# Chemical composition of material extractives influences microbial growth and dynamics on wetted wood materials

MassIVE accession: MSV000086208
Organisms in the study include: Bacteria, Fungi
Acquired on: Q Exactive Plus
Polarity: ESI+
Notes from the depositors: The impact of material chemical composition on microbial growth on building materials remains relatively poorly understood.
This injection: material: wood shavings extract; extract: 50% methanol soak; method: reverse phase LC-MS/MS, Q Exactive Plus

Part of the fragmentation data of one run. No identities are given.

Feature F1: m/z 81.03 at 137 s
53.0389	34
79.0540	65
81.0333	100

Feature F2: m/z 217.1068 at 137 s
55.0543	6
69.0697	9
83.0490	21
89.0595	3
101.0595	12
111.0438	43
111.1167	3
112.0470	3
128.9506	10
129.0544	2
133.9296	7
134.9277	2
135.9261	20
141.0546	9
155.0700	100
156.0738	6
173.0806	84
174.0843	5
183.0649	3
198.9827	3
199.0970	7
217.1061	62

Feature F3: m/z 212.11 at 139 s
69.0335	2
81.0333	100
82.0366	3
99.0435	3
105.0333	3
109.0282	62
110.0317	2
113.0594	12
127.0384	6
130.0219	2
130.9330	3
135.0439	3
141.0542	18
149.0601	6
153.0545	9
159.0647	16
163.0390	4
167.0336	2
167.0697	12
177.0763	6
195.0856	11

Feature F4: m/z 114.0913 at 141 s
55.0182	3
55.0543	1
67.0544	2
68.0494	1
69.0699	10
72.0806	1
72.9372	4
73.0647	2
79.0541	8
83.0126	2
85.0284	1
96.0808	5
97.0647	12
98.0599	2
114.0912	100

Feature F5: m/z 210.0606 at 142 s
68.9970	6
93.0698	2
101.0233	2
105.0335	3
111.0075	38
121.0650	2
129.0181	100
130.0218	2
139.0024	70
147.0288	14
149.0596	13
151.0388	2
157.0132	20
167.0703	3
175.0241	6
177.0545	5
179.0338	6
191.0707	4

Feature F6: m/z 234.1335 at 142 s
83.0489	5
100.1120	9
101.0594	4
111.0437	21
130.9789	3
144.9941	2
153.0183	4
155.0699	45
163.0050	4
173.0805	61
174.0848	4
179.1076	3
182.8338	3
188.9964	3
189.0205	18
198.9816	20
199.0964	9
201.1306	3
207.0314	6
216.9928	15
217.1066	100
218.1111	5

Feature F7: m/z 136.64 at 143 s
53.0388	13
56.9422	14
72.9369	19
73.0646	17
74.0680	37
81.0695	15
90.9477	13
106.8509	18
107.9288	47
109.0282	100
110.1435	22
132.9918	14

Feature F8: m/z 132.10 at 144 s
70.0035	8
72.9370	100
73.0648	9
75.0260	9
78.9988	8
85.9463	5
87.0438	9
90.9031	8
105.0691	10
113.0225	7
113.9637	65
115.1534	13
115.9639	20
117.9595	13

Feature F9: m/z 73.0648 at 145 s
54.6591	9
55.0544	58
57.0336	11
73.0647	100

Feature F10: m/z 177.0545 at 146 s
55.9346	4
70.9578	5
72.9370	3
78.9969	9
81.0334	14
89.9396	2
96.9608	6
106.9917	14
107.9501	4
109.0281	2
113.0229	2
113.9633	5
117.9346	8
128.9505	30
135.9262	9
135.9450	8
149.0231	100
150.0264	7
158.0025	6
158.9613	2
159.0803	2
159.9458	2

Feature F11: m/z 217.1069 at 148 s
55.0545	5
69.0698	9
83.0489	24
85.0646	2
89.0596	5
101.0597	8
111.0439	49
111.1167	3
128.9507	6
129.0546	3
133.9295	6
135.9260	11
153.0180	2
155.0701	100
156.0742	3
173.0807	88
174.0845	2
176.9849	2
198.9821	5
199.0962	9
217.1063	59

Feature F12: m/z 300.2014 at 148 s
89.0595	100
125.0794	6
133.0860	59
153.0547	5
222.9823	6
240.9912	8
241.9516	7
259.0024	62
273.0206	5
277.0154	8

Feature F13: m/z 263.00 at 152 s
50.8972	4
106.9864	5
141.1147	5
147.9817	5
169.9761	5
173.0022	19
198.9819	100
216.9916	49
219.8511	5

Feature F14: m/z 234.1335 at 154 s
83.0493	5
85.0647	2
100.1117	6
101.0596	5
107.0491	2
111.0439	24
129.0555	2
129.0656	3
136.0756	3
144.9943	4
155.0701	45
163.0059	3
173.0808	61
174.0827	2
183.0261	2
189.0209	13
198.9818	17
199.0966	11
207.0317	5
216.9924	11
217.1069	100
218.1108	5

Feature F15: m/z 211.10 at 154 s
81.0334	48
93.0695	7
105.0334	10
109.0282	31
111.0074	10
113.0596	6
121.0647	16
123.0438	6
127.0390	10
129.0181	29
139.0025	15
141.0540	3
147.0284	7
149.0595	64
151.0384	6
157.0130	8
159.0649	8
167.0700	100
168.0736	7
179.0339	9
181.0856	44
195.0858	3

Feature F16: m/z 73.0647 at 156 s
50.2463	8
55.0544	37
57.0338	9
57.8815	10
63.9897	8
69.0550	9
73.0647	100

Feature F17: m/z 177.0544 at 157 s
55.9345	6
70.9579	6
72.9368	3
78.9969	8
81.0333	12
89.9397	4
96.9608	7
106.9918	12
107.9502	4
113.9636	6
117.9347	10
128.9505	33
135.9262	5
135.9451	6
141.9583	2
145.0278	4
149.0231	100
150.0266	5
158.0026	5
158.9611	2
159.9455	3
177.0546	3

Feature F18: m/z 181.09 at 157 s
91.0540	9
95.9731	8
96.9714	15
98.9610	7
105.0332	4
105.9345	8
111.9684	15
112.9663	4
119.0490	22
121.0646	8
131.0491	8
135.9454	4
137.0596	100
138.0629	3
139.9237	8
139.9627	7
140.9507	8
140.9615	16
145.9297	21
149.0598	7
151.0751	24
163.9397	24

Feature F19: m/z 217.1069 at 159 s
55.0544	4
69.0699	9
72.9370	2
83.0490	21
85.0646	2
89.0596	4
101.0596	15
111.0439	49
111.1165	3
128.9503	5
129.0543	2
135.9265	5
155.0700	100
156.0736	5
173.0807	82
174.0838	2
198.9821	5
199.0960	6
217.1064	51

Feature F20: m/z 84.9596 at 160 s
52.9881	16
56.9649	100
67.0540	37
84.9596	55

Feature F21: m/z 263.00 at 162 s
61.0717	5
66.9342	4
173.0022	24
198.9816	100
216.9919	51
236.2783	6

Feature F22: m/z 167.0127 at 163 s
59.0491	2
73.0646	11
79.0540	4
84.9596	100
93.0697	4
105.9627	14
107.0494	2
107.0853	4
111.0205	7
121.1011	5
124.9565	5
125.9863	5
131.9293	4
135.0306	4
135.0440	4
142.9671	5
149.0237	9
149.0447	4

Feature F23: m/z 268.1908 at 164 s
88.9513	6
98.9839	30
177.0907	60
183.8498	6
195.1013	100
225.9541	7
249.2883	6

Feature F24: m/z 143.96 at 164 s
55.0543	5
60.9865	3
69.0335	2
84.9596	100
85.9452	4
97.0648	2
97.1012	6
102.0128	13
103.9555	10
104.0086	15
120.0239	5
121.9660	2
122.0191	13

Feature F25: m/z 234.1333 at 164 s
72.9371	2
83.0489	3
100.1120	3
101.0595	5
102.9474	2
111.0438	23
113.9633	3
130.9795	2
148.9881	2
155.0702	36
156.0737	2
163.0049	7
173.0806	58
189.0208	14
193.9287	2
198.9818	12
199.0965	11
204.0069	2
207.0316	4
216.9926	3
217.1066	100
218.1103	9

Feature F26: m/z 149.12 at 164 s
59.0494	49
72.9369	6
73.0647	100
74.0679	5
78.9968	5
80.9925	8
84.9593	8
87.0438	3
89.9398	17
90.9031	7
93.0331	8
99.0029	3
104.0085	28
105.0334	11
112.9558	6
113.9403	5
121.0282	48
122.0190	21
130.0077	6
130.9663	34
131.9296	14
132.0034	71

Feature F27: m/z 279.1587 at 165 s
57.0701	7
127.0586	2
129.8876	3
135.8353	3
138.9635	6
143.8577	9
143.8704	2
148.1466	3
149.0230	100
149.9068	3
150.0264	4
150.8053	13
161.2019	2

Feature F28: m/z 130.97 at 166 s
67.0539	3
71.0491	2
71.9401	5
72.9370	100
73.0647	26
75.0259	22
78.9985	11
84.0806	5
84.9597	3
85.0647	3
88.0040	16
88.0754	10
88.1120	3
89.0595	4
89.9399	3
90.9030	3
90.9475	11
112.9669	3
113.0232	3
113.9635	78
115.9638	38
127.9793	5

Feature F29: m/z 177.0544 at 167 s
55.9346	6
70.9577	7
72.9368	2
78.9969	8
81.0334	10
88.9681	2
89.9398	4
96.9607	8
106.9917	12
107.9502	4
113.9636	6
117.9346	11
128.9505	40
135.9268	3
135.9451	7
141.9584	2
149.0231	100
150.0262	6
158.0026	5
158.9608	4
159.9459	2

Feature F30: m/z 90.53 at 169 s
56.9650	100
64.0540	6
65.0385	11
70.0126	7
72.9371	13
78.9197	9
81.0016	10
83.9095	8
86.9774	12

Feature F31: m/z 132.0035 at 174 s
57.9348	2
60.0445	3
69.0334	2
71.0490	2
71.9399	2
72.9371	100
73.0646	14
75.0258	12
78.9987	5
79.9966	3
87.0438	10
88.0040	21
89.0018	11
90.9475	5
98.9611	3
105.0694	3
113.9636	75
114.0914	4
115.9639	43
117.9592	17

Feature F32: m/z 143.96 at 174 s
55.0544	5
81.0696	2
83.0853	4
84.9596	100
85.9451	4
97.1011	5
102.0127	11
103.9555	12
104.0084	14
120.0233	4
121.9660	4
122.0189	13

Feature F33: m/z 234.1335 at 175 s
72.9373	2
83.0490	4
89.0596	2
100.1120	4
101.0596	4
111.0440	23
155.0700	38
163.0046	3
173.0807	59
174.0836	3
189.0208	8
198.9825	11
199.0970	4
216.9930	3
217.1068	100
217.1281	4
218.1104	4

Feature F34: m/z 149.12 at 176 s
59.0493	48
65.0385	3
72.9369	3
73.0647	100
74.0679	3
78.9967	6
80.9923	7
84.9594	7
89.9397	21
93.0332	3
104.0085	29
105.0331	7
107.9499	3
112.9555	7
113.9403	3
121.0281	38
122.0190	22
130.0076	8
130.9662	29
131.0486	3
131.9296	9
132.0034	64

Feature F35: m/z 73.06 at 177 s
55.0545	100
56.0497	48
57.4341	34

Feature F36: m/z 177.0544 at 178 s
55.9346	7
70.9578	9
72.9371	3
78.9970	8
81.0334	9
88.9684	4
89.9398	5
96.9609	12
106.9918	10
107.9503	6
113.9635	8
117.9346	15
128.9506	53
135.9263	3
135.9452	10
141.9585	4
149.0232	100
150.0267	6
158.0023	5
158.9610	5
159.0805	3
159.9460	3

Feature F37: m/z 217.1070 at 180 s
55.0542	5
69.0696	7
83.0489	22
89.0594	6
101.0595	9
111.0439	54
111.1164	5
127.0752	2
128.9503	7
129.0541	2
129.0697	2
135.9257	4
155.0699	100
156.0735	5
173.0806	83
174.0847	2
198.9815	5
199.0961	6
217.1063	57

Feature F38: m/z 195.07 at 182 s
69.0333	3
81.0334	100
82.0366	4
85.0280	3
89.0596	7
99.0437	3
107.0488	5
109.0283	35
113.0596	4
113.9402	4
125.0596	19
127.0388	4
135.0437	6
141.0542	9
149.0596	27
153.0544	56
154.9665	4
163.0384	6
163.0750	17
177.0544	4
177.0908	10
177.1632	6

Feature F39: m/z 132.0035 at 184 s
69.0335	3
72.9370	100
73.0646	12
75.0261	14
78.9988	11
79.9965	2
87.0440	8
88.0041	14
89.0016	8
90.9475	9
98.9617	2
105.0699	2
113.9635	74
115.9638	30
117.9592	13

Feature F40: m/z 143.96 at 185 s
70.9908	2
73.9869	2
75.8733	2
79.8780	4
81.9957	5
81.9999	5
84.9595	100
88.0870	3
97.1010	3
102.0129	4
103.9554	6
104.0087	12
121.9659	2
122.0189	6

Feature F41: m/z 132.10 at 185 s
57.9349	2
72.9370	100
73.0646	12
75.0259	4
78.9987	8
79.9964	3
83.9968	3
87.0438	12
88.0040	12
89.0017	9
90.9474	9
105.0698	5
113.9635	64
115.0754	2
115.9639	26
117.9592	14

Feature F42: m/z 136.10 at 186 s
55.0544	2
56.9424	6
59.0492	4
72.9370	13
73.0647	100
74.0680	11
74.9526	5
75.0258	3
81.0697	3
89.0595	20
90.0629	3
90.9476	7
91.0538	4
92.0525	2
95.0489	3
117.0906	3
117.9591	3
118.0313	5
118.9424	5

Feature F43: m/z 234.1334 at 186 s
72.9372	3
83.0490	3
100.1120	7
101.0594	4
111.0440	25
116.9636	2
144.9946	2
153.0917	2
155.0700	40
163.0052	4
173.0806	55
179.1059	2
188.9960	2
189.0211	12
198.9822	10
199.0954	6
207.0314	4
216.9923	3
217.1068	100
218.1100	4

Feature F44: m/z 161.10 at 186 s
56.9422	3
72.9370	14
74.0418	3
75.0257	15
84.9595	100
92.0523	11
97.9684	10
98.9610	16
99.9688	15
101.0593	4
113.9635	39
114.9562	29
114.9639	4
115.9640	18
116.9715	5
117.0697	4
117.9795	15
118.0317	18
119.9570	3
125.9861	11
133.0646	48
141.9581	3

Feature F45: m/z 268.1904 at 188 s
78.9221	6
98.9841	29
177.0909	73
195.1014	100
225.9551	23
226.9588	9
265.2090	7

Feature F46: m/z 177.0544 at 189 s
55.9347	6
70.9579	7
72.9369	3
78.9969	6
81.0334	13
88.9682	3
89.9396	4
96.9609	11
106.9918	8
107.9503	6
113.9636	7
114.9713	2
117.9348	13
128.9506	47
135.9453	9
141.9587	3
149.0232	100
150.0262	6
158.0026	4
158.9608	6
159.9457	3

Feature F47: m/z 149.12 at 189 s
59.0494	77
65.0386	3
72.9371	2
73.0647	100
74.0680	3
78.9967	2
80.9924	3
84.9596	4
87.0442	2
89.9396	13
104.0087	19
105.0333	5
107.9504	2
112.9555	3
113.9404	2
113.9636	3
121.0282	32
122.0190	15
130.9661	22
131.0490	3
131.9298	4
132.0033	48

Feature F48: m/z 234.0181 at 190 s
72.9372	3
83.0488	4
100.1120	5
100.9682	3
101.0594	5
102.9477	3
111.0437	21
113.9635	4
140.9867	3
155.0700	41
163.0039	2
163.9767	3
173.0805	64
174.0838	3
175.9780	3
189.0211	8
196.2408	2
198.9814	5
199.0965	9
207.0308	4
216.9932	4
217.1067	100

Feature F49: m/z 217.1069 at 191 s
55.0543	6
69.0697	8
72.9369	3
83.0490	21
83.0854	2
89.0593	6
101.0596	12
111.0438	53
111.1164	3
127.0752	2
128.9503	3
129.0692	3
135.9266	2
155.0699	100
156.0736	6
173.0806	86
174.0849	3
198.9817	3
199.0959	11
217.1063	58

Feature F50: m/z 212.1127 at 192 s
81.0334	100
84.9594	17
85.0283	4
95.0486	4
95.0853	5
105.0332	13
107.0491	4
109.0283	59
125.0595	12
127.0387	5
135.0440	5
137.0596	14
141.0542	11
149.0595	36
150.0666	5
151.0385	15
153.0545	29
159.0645	7
165.0544	4
167.0697	13
182.0580	4
195.0649	5

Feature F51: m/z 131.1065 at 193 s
68.8805	3
70.0039	4
72.9370	100
73.0647	79
74.0962	3
74.9182	4
75.0259	10
78.9987	4
85.0280	5
88.0041	8
90.9474	5
101.0067	3
104.0084	3
113.0230	19
113.9634	69
115.1535	6
115.9639	20
125.8737	4

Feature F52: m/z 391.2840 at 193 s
109.0637	7
118.8380	7
149.0230	100
162.9938	9
170.0594	8
198.9730	10
202.8731	9
225.9618	10
267.1452	12
340.1895	11
346.3674	11
353.6603	11
359.1166	10
372.8175	14
380.9696	14

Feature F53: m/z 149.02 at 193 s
59.0493	87
73.0647	100
74.0680	2
89.9398	3
104.0085	3
121.0283	6
122.0192	2
130.0078	3
130.9662	5
132.0034	8
149.0232	45

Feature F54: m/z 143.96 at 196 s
55.0544	3
84.9595	100
85.0282	3
85.9453	4
97.1011	6
102.0128	7
103.9554	11
104.0085	11
121.9662	3
122.0190	11
125.0958	3
126.9718	3

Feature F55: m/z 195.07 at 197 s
71.0490	4
81.0334	100
89.0594	7
109.0284	35
109.9586	5
113.0596	6
113.9404	5
113.9636	6
125.0590	6
125.9640	4
127.0388	4
135.0438	5
141.0544	9
149.0594	8
151.0391	4
153.0544	15
163.0388	5
163.0752	15
165.0546	5
177.0544	4
177.0910	10
177.1635	5

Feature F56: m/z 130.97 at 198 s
71.9399	4
72.9370	35
73.0647	100
75.0260	10
78.9984	6
84.0805	4
85.0280	6
88.0040	8
113.0230	11
113.9635	33
115.9639	16

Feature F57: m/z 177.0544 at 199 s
55.9346	8
70.9578	9
72.9368	3
78.9969	7
81.0334	11
85.0281	3
88.9683	4
89.9397	6
96.9607	13
106.9917	7
107.9502	7
113.9635	7
114.9712	3
117.9346	15
128.9505	55
135.9450	11
141.9584	3
149.0231	100
150.0266	6
158.0027	3
158.9609	5
177.0546	4

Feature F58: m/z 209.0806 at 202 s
57.0337	3
59.0494	100
73.0647	2
84.9596	14
93.0698	4
97.0652	3
103.0547	2
107.0489	2
111.0077	9
115.0755	4
117.0909	10
121.0647	9
129.0180	27
131.0493	4
139.0027	14
145.0279	4
149.0596	12
157.0131	5
177.0542	16
184.9694	3
191.0702	9
209.0809	9

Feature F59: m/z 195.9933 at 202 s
81.0334	100
82.0366	8
83.9297	8
85.9453	9
89.0596	12
98.9614	15
107.0492	8
109.0284	33
113.9398	13
113.9636	24
116.9716	8
125.0597	10
125.9641	8
127.0387	6
137.0597	9
149.0599	7
151.0388	26
153.0546	12
154.9670	8
163.0752	29
165.0543	19
166.0618	10

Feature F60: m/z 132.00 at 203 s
72.9370	100
73.0647	60
74.0679	3
75.0259	13
78.9990	14
79.9965	3
87.0439	8
88.0041	12
89.0017	7
90.9475	10
105.0697	4
113.0236	2
113.9635	63
115.9639	26
117.9594	12
127.9787	3

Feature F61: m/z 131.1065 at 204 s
71.9401	3
72.9370	89
73.0647	100
74.0679	6
75.0260	21
78.9989	11
84.0807	3
85.0284	3
88.0042	15
88.0754	2
90.9476	6
93.0368	3
113.0231	11
113.9635	78
115.9639	30

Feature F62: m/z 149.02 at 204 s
59.0493	84
73.0647	100
74.0680	3
89.9397	4
104.0083	3
105.0331	3
121.0282	10
122.0190	4
130.0074	3
130.9663	7
132.0034	9
149.0231	56

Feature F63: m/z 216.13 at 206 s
55.0542	3
69.0696	4
83.0491	19
101.0597	4
111.0437	44
113.9635	3
125.0596	6
128.9506	5
133.9292	5
137.0592	11
155.0699	94
157.9662	5
167.0594	3
173.0806	86
199.0969	16
216.1286	100
